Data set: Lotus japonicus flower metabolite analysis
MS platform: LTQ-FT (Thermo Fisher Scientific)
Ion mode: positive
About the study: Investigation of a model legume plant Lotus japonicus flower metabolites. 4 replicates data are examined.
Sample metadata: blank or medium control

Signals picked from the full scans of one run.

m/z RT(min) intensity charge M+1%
301.205 33.36 3.9e3 - -
392.288 33.36 3.0e3 - -
611.185 33.48 4.5e3 - -
295.262 33.48 2.2e3 - -
392.287 33.51 3.3e3 - -
296.270 33.60 3.7e3 - -
612.180 33.82 1.9e3 - -
213.018 33.85 2.2e3 - -
392.288 33.88 3.9e3 - -
464.373 33.88 2.8e3 - -
611.185 33.94 3.9e3 - -
301.205 33.96 3.7e3 - -
432.280 34.01 4.6e3 - -
296.971 34.01 1.8e3 - -
416.285 34.02 4.3e3 - -
208.039 34.12 2.2e3 - -
295.262 34.21 2.9e3 - -
301.205 34.28 4.0e3 - -
416.286 34.28 3.6e3 - -
283.175 34.34 3.2e3 - -
306.264 34.37 4.1e3 - -
392.288 34.37 3.5e3 - -
295.262 34.39 3.2e3 - -
416.286 34.52 3.3e3 - -
283.175 34.54 2.7e3 - -
296.271 34.54 2.7e3 - -
238.201 34.66 3.2e3 - -
306.264 34.71 3.8e3 - -
345.231 34.76 3.6e3 - -
392.288 34.76 2.3e3 - -
296.271 34.81 2.6e3 - -
295.262 34.91 2.7e3 - -
392.288 34.99 2.9e3 - -
238.201 35.06 2.7e3 - -
306.264 35.15 4.2e3 - -
296.271 35.16 3.1e3 - -
392.288 35.24 3.4e3 - -
295.262 35.25 4.0e3 - -
283.175 35.32 3.5e3 - -
612.182 35.32 2.7e3 - -
241.184 35.35 2.8e3 - -
208.039 35.43 2.2e3 - -
212.149 35.52 2.8e3 - -
392.288 35.60 3.8e3 - -
345.231 35.63 3.1e3 - -
295.262 35.65 2.4e3 - -
283.175 35.71 3.5e3 - -
212.149 35.74 2.6e3 - -
392.287 35.77 2.6e3 - -
696.439 35.79 4.5e3 - -
296.270 35.80 2.2e3 - -
301.205 35.85 4.2e3 - -
416.285 35.85 3.6e3 - -
212.149 35.85 2.0e3 - -
295.262 35.86 2.6e3 - -
296.270 35.89 3.6e3 - -
611.185 35.91 4.3e3 - -
283.175 35.97 3.6e3 - -
238.201 35.97 2.3e3 - -
324.207 36.03 2.4e3 - -
296.270 36.04 2.3e3 - -
306.264 36.09 3.5e3 - -
213.018 36.09 2.1e3 - -
296.271 36.10 2.9e3 - -
392.287 36.19 2.8e3 - -
283.175 36.26 3.5e3 - -
238.201 36.26 3.3e3 - -
392.288 36.27 3.7e3 - -
416.286 36.32 3.2e3 - -
612.180 36.35 3.5e3 - -
301.205 36.35 4.1e3 - -
345.231 36.51 4.2e3 - -
213.018 36.51 3.4e3 - -
296.271 36.51 3.1e3 - -
225.189 36.51 2.2e3 - -
432.280 36.52 3.4e3 - -
306.264 36.53 3.1e3 - -
416.287 36.59 3.9e3 - -
611.185 36.67 4.1e3 - -
432.280 36.69 4.6e3 - -
416.286 36.72 3.7e3 - -
392.288 36.72 3.0e3 - -
295.262 36.75 2.3e3 - -
301.205 36.77 4.1e3 - -
306.264 36.77 3.6e3 - -
283.175 36.81 3.8e3 - -
345.231 36.88 3.0e3 - -
464.373 36.93 1.9e3 - -
241.184 36.98 3.0e3 - -
301.205 36.99 3.8e3 - -
283.175 37.25 2.8e3 - -
295.262 37.32 3.1e3 - -
416.286 37.37 3.1e3 - -
283.175 37.42 2.9e3 - -
296.271 37.47 3.7e3 - -
432.280 37.47 3.3e3 - -
238.201 37.48 3.6e3 - -
283.175 37.57 3.1e3 - -
301.205 37.66 4.2e3 - -
392.288 37.67 3.5e3 - -
